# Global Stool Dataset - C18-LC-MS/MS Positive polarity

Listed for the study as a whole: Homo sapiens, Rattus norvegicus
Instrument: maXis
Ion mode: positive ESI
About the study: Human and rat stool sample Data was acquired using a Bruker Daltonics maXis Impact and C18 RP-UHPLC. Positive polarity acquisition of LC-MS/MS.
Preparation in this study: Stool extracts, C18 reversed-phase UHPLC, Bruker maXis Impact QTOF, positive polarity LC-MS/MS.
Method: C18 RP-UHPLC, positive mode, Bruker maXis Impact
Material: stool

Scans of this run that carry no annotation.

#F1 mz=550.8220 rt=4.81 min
101.059[204]  133.085[999]
144.077[314]  145.086[166]
161.062[370]  166.090[198]
177.111[648]  180.102[243]
229.153[346]  233.068[180]
251.080[189]  261.128[173]
277.095[264]  305.157[364]
317.152[226]  343.173[169]
349.181[560]  361.186[279]
393.209[445]  405.207[414]
437.236[518]  438.238[188]
449.232[399]  481.264[682]
493.262[468]  494.265[206]
525.290[503]  526.292[227]
528.279[408]  529.288[174]
537.288[666]

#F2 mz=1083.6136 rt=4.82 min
133.087[83]  134.090[19]
159.091[11]  177.110[33]
178.114[19]  187.108[11]
200.114[9]  203.135[10]
204.092[9]  215.138[14]
221.141[18]  233.138[14]
239.163[10]  241.125[10]
244.094[13]  245.115[10]
265.090[10]  265.162[13]
289.095[9]  303.170[16]
355.086[11]  359.180[14]
369.149[10]  372.155[11]
374.165[9]  375.197[11]
462.238[11]  515.222[10]
601.160[11]  727.388[9]
1044.055[9]  1062.642[10]
1063.643[9]  1079.657[19]
1081.675[10]  1083.612[999]

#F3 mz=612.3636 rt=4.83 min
89.061[45]  99.044[77]
101.060[71]  111.044[130]
113.060[47]  133.086[999]
134.090[94]  137.059[95]
145.085[164]  151.094[68]
155.070[135]  155.100[50]
156.079[35]  157.086[51]
171.102[34]  175.096[94]
177.111[475]  178.117[52]
180.103[162]  189.112[37]
195.123[59]  199.096[120]
201.112[36]  207.124[32]
221.137[88]  239.147[69]
243.124[63]  283.176[77]
287.147[66]  299.139[34]
327.199[37]  331.175[40]
367.210[33]  371.197[37]
375.204[36]  609.826[40]

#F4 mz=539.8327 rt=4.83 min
101.061[311]  133.085[999]
134.091[141]  137.058[143]
144.078[217]  145.085[381]
155.102[187]  156.074[132]
166.089[261]  177.112[793]
180.101[678]  187.106[126]
199.055[308]  215.140[142]
221.137[152]  239.146[196]
243.117[175]  258.107[148]
260.122[152]  301.152[281]
305.159[153]  349.180[391]
375.134[149]  393.210[558]
419.218[181]  437.236[634]
449.236[367]  481.262[798]
482.264[239]  493.262[397]
494.269[154]  525.286[512]
526.287[197]  537.284[714]
537.337[138]  537.376[129]

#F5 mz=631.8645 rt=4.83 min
111.045[72]  113.060[60]
133.086[486]  134.090[61]
145.086[59]  155.072[89]
166.088[56]  175.096[56]
177.112[242]  180.101[91]
195.122[91]  199.097[84]
217.103[98]  219.121[71]
243.121[69]  261.130[204]
277.095[93]  287.146[65]
301.155[69]  305.156[154]
331.173[68]  349.185[201]
393.208[162]  437.236[165]
438.234[56]  481.261[199]
525.288[102]  537.284[57]
569.314[58]  608.321[73]
609.325[82]  630.329[999]

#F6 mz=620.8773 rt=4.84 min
111.046[141]  133.086[999]
134.091[130]  145.086[126]
166.087[116]  173.077[99]
177.112[510]  180.102[175]
195.120[121]  199.096[160]
217.102[263]  239.149[138]
243.122[112]  243.172[152]
261.130[250]  283.174[99]
289.947[101]  305.155[360]
349.184[200]  351.959[101]
393.209[403]  393.971[325]
413.977[130]  415.249[141]
415.977[126]  437.237[310]
455.990[125]  475.994[172]
477.991[339]  481.262[291]
482.263[118]  525.288[147]
540.006[941]  541.013[124]
558.017[325]  599.329[104]

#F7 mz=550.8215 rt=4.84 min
89.059[72]  101.059[191]
120.081[72]  131.072[89]
133.086[999]  145.086[253]
155.100[98]  161.062[90]
166.087[111]  175.096[97]
177.112[575]  180.101[256]
181.105[63]  185.129[67]
189.113[126]  193.120[79]
195.121[85]  217.103[63]
221.139[137]  239.148[75]
251.140[85]  263.146[83]
265.157[85]  266.166[63]
273.129[86]  279.135[63]
301.154[94]  303.172[89]
304.179[65]  347.130[76]
349.179[110]  393.209[100]
449.239[73]  481.263[75]
493.258[63]  537.289[109]

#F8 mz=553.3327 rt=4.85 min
99.043[39]  101.059[106]
102.066[62]  120.079[32]
124.079[53]  131.070[63]
133.086[999]  134.090[72]
139.086[51]  145.086[267]
146.093[63]  155.098[45]
161.059[48]  166.086[74]
171.102[47]  175.096[49]
177.111[351]  178.116[37]
180.101[176]  183.113[37]
189.111[66]  195.124[39]
217.124[30]  219.121[38]
220.098[32]  221.136[79]
229.154[42]  239.148[43]
255.140[31]  287.140[32]
295.174[30]  301.152[31]
303.168[47]  327.200[43]
393.211[30]

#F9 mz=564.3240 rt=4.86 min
101.060[86]  133.086[999]
134.092[87]  144.077[161]
145.085[136]  166.087[152]
177.054[89]  177.112[488]
180.102[113]  217.105[67]
221.137[120]  239.149[67]
261.130[156]  262.085[68]
283.173[67]  305.156[239]
317.156[98]  349.183[278]
361.182[105]  393.209[316]
394.210[131]  405.208[153]
437.235[516]  438.241[93]
449.235[178]  481.262[578]
482.265[84]  493.261[225]
494.268[68]  504.225[114]
525.287[436]  526.291[71]
537.288[255]  538.288[80]

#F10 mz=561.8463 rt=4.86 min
101.060[64]  124.080[87]
133.085[999]  134.090[96]
144.075[98]  145.087[134]
175.095[60]  177.053[61]
177.112[435]  180.100[92]
189.113[71]  207.115[62]
211.146[53]  221.139[113]
239.147[72]  261.131[106]
262.086[69]  305.158[150]
317.156[54]  329.161[71]
346.187[56]  349.184[263]
361.185[65]  393.208[234]
405.207[83]  437.236[341]
438.244[73]  449.235[163]
481.260[331]  482.266[88]
493.260[147]  504.219[120]
525.286[316]  526.291[72]
537.286[188]  560.316[143]

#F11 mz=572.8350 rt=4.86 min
133.086[949]  134.091[170]
144.077[294]  145.084[313]
166.088[337]  177.111[817]
180.101[371]  233.070[277]
251.076[174]  261.128[194]
277.097[172]  305.155[329]
307.103[195]  349.183[500]
350.185[167]  361.185[216]
393.210[999]  405.209[284]
437.234[823]  438.242[197]
449.234[355]  481.262[980]
482.264[226]  493.264[291]
494.260[200]  525.288[658]
526.289[262]  537.288[460]
550.289[366]  550.796[270]
569.313[496]  570.309[197]

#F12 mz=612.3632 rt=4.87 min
91.047[140]  111.044[90]
113.060[147]  116.070[118]
133.086[999]  136.073[96]
137.064[148]  138.064[94]
145.088[121]  155.071[157]
156.075[109]  166.086[114]
173.129[94]  175.100[122]
177.112[531]  178.115[108]
180.103[224]  181.103[114]
187.143[100]  195.121[91]
203.145[122]  215.137[94]
221.137[90]  229.153[213]
238.180[204]  239.150[156]
272.159[165]  288.148[92]
301.152[92]  303.169[125]
331.167[89]  343.160[94]
345.171[89]  525.250[95]
591.282[128]  608.827[100]

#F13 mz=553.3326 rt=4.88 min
100.048[46]  101.059[130]
102.067[116]  110.070[84]
113.058[50]  122.059[46]
124.079[84]  131.070[58]
133.085[999]  134.090[123]
136.077[58]  138.090[51]
139.084[69]  145.086[205]
155.104[50]  166.085[91]
177.113[406]  178.111[50]
180.103[283]  183.114[52]
196.098[53]  215.136[60]
221.139[96]  229.155[76]
241.136[57]  251.142[63]
267.136[64]  289.154[59]
291.178[48]  301.155[70]
302.155[62]  303.134[57]
303.164[65]  331.165[48]
433.153[50]  506.237[46]

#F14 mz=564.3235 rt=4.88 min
120.078[82]  133.086[999]
134.091[108]  144.079[93]
145.027[90]  145.086[116]
147.077[110]  166.085[166]
175.093[104]  177.055[91]
177.112[483]  180.103[212]
192.077[81]  217.107[86]
221.138[127]  261.130[90]
265.160[96]  273.131[84]
301.154[79]  305.158[219]
317.155[92]  349.183[276]
361.183[123]  393.208[350]
394.213[171]  405.206[83]
437.235[342]  438.237[101]
449.236[270]  481.261[485]
482.263[165]  493.264[240]
525.287[450]  537.288[222]
538.290[85]

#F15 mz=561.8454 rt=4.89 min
101.058[126]  120.079[128]
126.021[103]  133.086[999]
144.078[101]  145.028[156]
145.087[163]  166.084[215]
177.055[151]  177.112[426]
178.114[107]  180.100[426]
207.111[156]  261.129[142]
283.172[106]  287.142[103]
299.139[126]  300.113[99]
304.164[110]  305.157[164]
329.162[167]  346.183[213]
349.185[182]  361.181[117]
393.211[232]  405.210[99]
436.168[120]  437.232[345]
449.236[136]  463.255[112]
481.262[396]  493.267[104]
494.268[104]  525.286[343]
537.287[189]  560.319[289]

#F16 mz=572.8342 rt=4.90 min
101.059[217]  130.086[154]
133.086[999]  133.113[158]
144.078[232]  145.087[393]
159.095[159]  177.057[215]
177.112[623]  180.102[563]
201.121[205]  204.061[150]
229.154[204]  243.136[151]
283.131[166]  305.157[295]
344.132[154]  349.185[166]
361.178[180]  375.200[157]
393.208[551]  402.216[151]
419.226[157]  437.236[354]
450.245[167]  481.261[509]
481.332[151]  482.265[173]
493.262[178]  497.235[160]
525.290[418]  537.288[173]
550.788[182]  553.273[166]
569.311[291]  571.294[166]

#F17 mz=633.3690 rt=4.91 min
91.048[59]  101.059[83]
111.046[67]  113.061[135]
120.081[59]  122.062[80]
124.081[62]  129.056[61]
133.086[999]  137.059[127]
139.077[61]  145.058[74]
145.084[112]  155.071[131]
166.086[89]  173.090[66]
175.094[149]  177.112[521]
180.101[202]  195.121[143]
199.093[69]  221.137[124]
239.149[119]  243.122[114]
249.116[60]  283.177[104]
287.144[101]  299.139[62]
303.173[82]  343.164[230]
344.170[58]  375.200[59]
415.147[61]  509.221[57]
630.830[80]  631.339[69]

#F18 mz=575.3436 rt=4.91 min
99.044[43]  101.060[84]
102.068[71]  120.082[47]
124.080[46]  131.070[80]
133.085[999]  134.089[136]
139.085[58]  145.086[297]
146.092[65]  155.099[52]
166.088[73]  167.086[41]
175.097[64]  177.053[87]
177.111[314]  178.116[91]
180.101[157]  189.107[55]
195.120[43]  215.135[57]
221.137[71]  239.146[58]
276.117[63]  283.128[85]
283.172[57]  301.153[67]
302.161[45]  387.215[71]
420.214[64]  481.263[64]
569.317[46]  572.304[68]
572.812[67]  573.291[43]

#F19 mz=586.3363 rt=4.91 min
101.060[154]  131.069[106]
133.086[999]  134.089[153]
139.085[92]  144.076[123]
145.084[125]  166.088[116]
175.096[84]  177.112[654]
178.115[107]  180.102[212]
189.111[89]  221.138[98]
261.131[86]  305.156[249]
343.160[86]  349.183[281]
361.182[104]  393.209[360]
405.208[129]  437.235[401]
438.240[119]  449.235[173]
466.197[96]  481.259[592]
482.264[176]  493.260[236]
494.264[96]  525.287[447]
537.286[260]  538.291[116]
569.316[401]  570.319[105]
581.314[215]  582.313[108]

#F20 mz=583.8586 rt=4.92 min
101.060[72]  131.070[53]
133.085[999]  134.089[100]
144.076[75]  145.086[123]
166.089[71]  175.094[66]
177.111[450]  180.102[150]
217.102[84]  221.138[83]
229.156[56]  261.127[74]
283.175[54]  301.155[71]
303.168[74]  305.154[84]
317.154[53]  349.183[259]
361.182[77]  393.209[175]
405.207[79]  419.223[64]
437.235[255]  438.239[55]
449.232[101]  466.194[57]
481.263[226]  482.263[82]
493.262[119]  525.287[270]
526.290[59]  537.288[179]
569.312[152]  581.312[196]

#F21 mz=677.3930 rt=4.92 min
111.044[59]  131.071[84]
133.086[486]  155.071[71]
166.089[74]  175.095[81]
177.111[237]  178.113[68]
180.102[61]  199.096[52]
217.106[93]  221.138[64]
239.149[87]  243.124[92]
247.130[64]  261.132[123]
287.146[78]  305.158[198]
331.175[62]  343.169[54]
349.183[119]  375.198[59]
391.202[54]  393.210[145]
405.198[59]  419.222[94]
437.233[186]  481.261[173]
525.289[123]  526.290[59]
555.301[68]  653.337[78]
674.357[621]  674.859[355]
675.364[999]  675.867[668]

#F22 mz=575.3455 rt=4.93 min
99.045[42]  101.060[77]
102.067[100]  120.080[70]
124.079[90]  129.102[69]
133.085[999]  134.090[163]
145.086[201]  146.092[99]
155.098[55]  161.102[61]
166.085[45]  171.102[41]
175.095[57]  177.057[63]
177.113[354]  180.101[219]
189.112[55]  195.123[61]
201.118[57]  211.148[45]
215.137[43]  271.115[40]
283.131[42]  283.177[59]
299.135[50]  301.154[54]
302.161[48]  303.132[47]
303.168[60]  341.099[45]
345.137[44]  387.213[42]
404.209[42]  450.161[42]

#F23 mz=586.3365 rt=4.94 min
101.060[151]  133.086[999]
144.078[101]  145.086[177]
166.088[181]  177.111[534]
180.100[345]  181.101[92]
217.100[184]  221.135[159]
247.115[88]  261.128[127]
297.146[88]  301.153[121]
303.173[88]  305.157[101]
306.161[94]  349.183[175]
361.179[170]  393.208[311]
405.209[167]  437.234[292]
438.239[94]  449.235[159]
450.237[82]  462.205[116]
466.197[99]  481.260[451]
482.265[84]  493.261[190]
525.285[343]  526.289[142]
537.286[260]  569.316[252]
581.312[139]  582.311[143]

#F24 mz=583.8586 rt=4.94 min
101.068[114]  102.066[113]
120.082[170]  131.070[145]
133.086[999]  136.079[114]
144.076[173]  145.087[263]
166.087[237]  177.111[531]
180.103[538]  181.104[165]
183.114[170]  211.107[146]
221.136[174]  301.153[115]
303.169[199]  305.155[183]
339.165[152]  343.164[126]
349.182[164]  393.210[220]
437.233[213]  462.203[222]
464.176[144]  465.185[116]
481.259[460]  482.267[127]
493.257[232]  525.287[484]
526.295[138]  537.285[254]
547.344[120]  569.313[294]
581.310[259]  581.358[204]

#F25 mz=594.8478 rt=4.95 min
133.086[999]  137.060[291]
157.132[334]  161.132[302]
166.085[332]  177.111[665]
180.102[713]  192.103[293]
215.139[754]  216.135[375]
235.110[343]  242.149[439]
243.147[323]  244.123[291]
255.210[558]  299.142[306]
301.155[336]  305.156[316]
321.127[357]  343.166[489]
349.183[508]  361.184[301]
393.207[513]  431.203[360]
437.231[810]  449.235[448]
481.256[609]  493.260[308]
525.289[665]  526.289[299]
537.292[377]  569.312[444]
581.309[636]  592.380[655]
593.272[362]  593.323[441]

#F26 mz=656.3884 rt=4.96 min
95.048[69]  99.045[60]
101.060[91]  110.071[59]
111.043[61]  113.059[83]
121.061[87]  127.075[68]
131.071[110]  133.085[999]
134.089[83]  137.060[62]
145.087[110]  155.068[69]
159.120[61]  166.085[82]
175.095[126]  177.112[526]
178.114[93]  180.101[217]
189.110[84]  195.121[141]
199.097[79]  221.136[53]
229.152[80]  239.149[92]
243.122[98]  283.173[74]
287.146[54]  301.154[104]
303.168[98]  327.195[61]
331.175[69]  375.197[59]
387.214[55]  653.839[57]

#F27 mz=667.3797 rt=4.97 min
114.101[163]  120.077[180]
133.086[999]  137.058[174]
144.077[226]  148.076[202]
166.089[228]  177.112[615]
180.101[611]  205.088[265]
217.103[299]  221.137[195]
243.121[225]  262.142[250]
265.164[213]  273.162[257]
299.131[175]  301.155[268]
303.143[197]  305.156[497]
321.127[340]  333.212[231]
349.183[499]  361.179[164]
367.209[323]  369.222[177]
393.208[567]  427.185[203]
437.234[685]  438.239[268]
481.263[692]  482.269[181]
525.288[365]  569.312[246]
613.342[183]  665.267[175]

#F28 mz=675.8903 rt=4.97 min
99.045[65]  111.044[71]
113.059[56]  131.069[131]
133.085[999]  134.090[93]
137.060[95]  145.085[100]
155.069[98]  166.087[107]
175.096[138]  177.111[399]
178.116[60]  180.102[105]
199.096[83]  219.121[73]
221.138[70]  225.113[55]
239.149[99]  243.120[63]
261.128[79]  283.175[99]
287.148[60]  301.153[65]
305.155[71]  327.202[62]
331.174[88]  337.115[60]
349.183[82]  393.211[78]
437.232[77]  464.213[51]
481.262[71]  525.290[77]
569.303[63]  674.356[217]

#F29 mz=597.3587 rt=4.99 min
89.060[82]  101.059[99]
124.078[84]  129.102[87]
130.084[79]  133.086[999]
134.091[160]  145.086[204]
161.096[77]  166.085[162]
167.083[78]  169.131[89]
175.102[77]  177.059[102]
177.111[353]  180.101[210]
189.110[79]  197.128[93]
215.138[352]  221.082[87]
226.122[96]  239.149[106]
244.129[93]  245.126[111]
263.132[79]  289.152[137]
301.154[83]  303.170[107]
327.205[76]  343.159[78]
358.209[92]  359.214[85]
449.151[75]  594.339[85]
595.337[111]  597.358[134]

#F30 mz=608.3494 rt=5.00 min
101.061[133]  131.071[118]
133.086[954]  134.089[113]
147.043[130]  159.113[109]
166.086[125]  177.113[345]
180.103[340]  261.130[112]
283.183[108]  289.175[108]
301.153[170]  305.152[151]
349.182[203]  358.151[396]
359.158[999]  360.163[265]
371.220[133]  393.210[188]
430.331[213]  437.233[254]
449.236[225]  450.241[121]
465.223[151]  481.263[178]
482.231[154]  482.265[221]
483.231[130]  525.287[289]
526.288[145]  550.191[126]
569.314[247]  570.310[110]
581.314[161]  606.276[119]

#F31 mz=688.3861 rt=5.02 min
122.066[142]  131.069[169]
132.101[167]  133.085[999]
134.088[225]  144.078[178]
153.091[146]  166.084[145]
169.097[157]  175.097[138]
177.055[222]  177.114[593]
180.100[346]  181.097[143]
199.098[132]  217.109[187]
229.154[200]  230.137[137]
246.124[131]  261.130[248]
287.146[168]  301.154[320]
303.171[210]  305.158[218]
342.152[129]  345.181[145]
349.181[340]  379.209[134]
387.213[140]  393.209[707]
437.237[234]  481.259[362]
525.288[373]  564.313[133]
569.313[445]  686.359[158]

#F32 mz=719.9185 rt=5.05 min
95.050[111]  111.045[122]
120.079[138]  133.086[999]
145.085[149]  166.085[161]
173.080[189]  175.097[147]
177.112[493]  178.113[111]
180.102[259]  195.122[160]
213.128[127]  217.105[118]
221.139[169]  243.121[117]
261.132[228]  277.097[126]
287.149[208]  293.151[162]
301.154[118]  304.177[126]
305.157[307]  331.175[141]
349.185[249]  371.227[149]
391.187[121]  393.210[340]
437.235[292]  439.253[128]
481.263[372]  525.286[449]
526.285[120]  541.268[127]
569.314[288]  718.381[819]

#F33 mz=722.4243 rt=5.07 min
99.045[109]  113.060[142]
117.093[84]  120.078[79]
131.070[109]  133.087[999]
134.089[96]  137.061[145]
145.086[91]  155.072[100]
166.087[119]  175.097[132]
177.112[588]  178.117[100]
180.104[159]  195.122[67]
197.133[82]  199.096[74]
213.121[107]  221.138[141]
283.179[76]  300.141[65]
301.122[76]  301.159[91]
303.172[95]  327.205[63]
331.175[87]  349.184[82]
371.229[67]  393.211[77]
419.229[84]  437.237[85]
718.882[72]  719.390[162]
719.897[68]  720.402[77]

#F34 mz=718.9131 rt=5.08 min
111.044[120]  130.065[77]
131.074[92]  133.087[999]
134.092[132]  136.071[75]
137.061[121]  145.087[100]
155.070[79]  159.091[73]
175.098[185]  177.113[755]
178.116[80]  180.102[271]
181.105[74]  195.123[122]
199.096[190]  215.139[79]
217.102[90]  221.140[90]
239.147[82]  243.122[77]
263.144[72]  283.176[113]
287.156[87]  301.155[134]
303.171[135]  305.156[85]
349.189[89]  375.201[91]
393.213[118]  419.231[90]
437.236[87]  481.267[157]
525.291[126]  569.313[78]

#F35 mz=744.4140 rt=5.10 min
131.072[78]  133.087[569]
145.086[89]  155.068[68]
166.089[73]  175.095[110]
177.112[336]  180.102[178]
181.106[72]  195.124[86]
199.095[70]  201.121[64]
221.136[203]  239.148[62]
243.123[89]  283.175[67]
287.146[60]  301.156[75]
304.174[93]  331.186[86]
349.183[75]  381.186[97]
393.212[110]  420.219[62]
481.266[77]  525.294[130]
569.316[78]  700.383[65]
725.433[63]  740.389[63]
740.903[97]  741.406[315]
741.903[202]  742.401[131]
742.887[68]  744.411[999]

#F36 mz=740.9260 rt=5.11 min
129.101[112]  131.070[153]
133.087[999]  136.075[110]
137.061[143]  166.087[202]
175.096[151]  177.112[715]
180.101[201]  215.140[94]
217.107[93]  221.141[120]
229.154[115]  239.146[122]
243.124[100]  261.133[171]
283.178[96]  301.156[148]
303.146[110]  303.172[142]
305.159[210]  349.184[202]
367.204[95]  393.212[178]
418.219[114]  419.224[99]
437.240[164]  438.242[107]
463.251[100]  481.260[297]
482.264[117]  513.241[93]
525.293[165]  569.316[98]
677.328[119]  724.429[99]

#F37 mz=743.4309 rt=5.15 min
113.058[115]  120.081[139]
124.077[131]  133.085[999]
134.093[128]  135.071[108]
135.094[110]  137.057[142]
141.061[112]  145.087[118]
147.044[118]  147.079[126]
155.069[194]  157.083[125]
166.085[142]  171.113[131]
175.093[106]  177.051[118]
177.110[630]  180.101[530]
183.117[115]  221.135[182]
229.152[124]  299.138[124]
301.151[254]  303.170[190]
331.177[128]  343.164[136]
360.089[133]  367.208[121]
393.199[136]  459.280[106]
503.305[108]  525.178[134]
525.291[117]  740.390[177]

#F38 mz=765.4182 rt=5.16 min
99.043[79]  116.069[126]
120.078[107]  133.085[771]
136.073[167]  139.074[83]
155.072[87]  159.087[99]
175.095[115]  177.110[276]
180.101[165]  187.143[246]
219.117[79]  221.140[101]
229.157[88]  237.124[180]
261.117[94]  265.162[87]
299.137[97]  301.151[165]
303.167[124]  317.064[95]
371.232[79]  393.202[86]
415.255[82]  419.227[82]
437.233[105]  463.250[107]
467.194[84]  519.198[332]
613.334[94]  762.409[197]
762.907[184]  763.411[163]
763.912[165]  765.413[999]

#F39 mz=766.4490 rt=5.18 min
111.045[186]  116.069[235]
120.082[267]  131.067[175]
133.085[999]  136.075[176]
137.057[186]  137.079[163]
145.085[217]  166.089[218]
171.112[194]  175.094[297]
177.053[168]  177.111[672]
180.103[465]  181.100[215]
186.086[245]  187.143[296]
221.140[412]  237.122[399]
243.120[188]  255.145[160]
270.145[172]  295.150[159]
299.139[187]  301.155[275]
303.170[286]  317.065[211]
347.130[160]  375.193[179]
463.253[198]  465.189[217]
516.720[182]  519.193[259]
569.309[172]  763.424[205]

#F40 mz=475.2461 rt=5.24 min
95.049[80]  109.101[134]
122.028[163]  123.115[131]
130.047[79]  130.086[153]
144.044[87]  144.101[249]
146.026[94]  147.048[85]
148.097[115]  151.111[268]
161.131[103]  162.112[96]
163.092[101]  164.039[295]
166.085[117]  167.085[164]
169.121[152]  175.149[79]
180.102[343]  181.103[89]
185.135[131]  197.081[105]
246.109[83]  253.142[530]
254.145[191]  256.154[232]
298.204[144]  301.152[135]
302.159[83]  313.223[140]
343.166[191]  344.173[99]
395.129[91]  475.245[999]
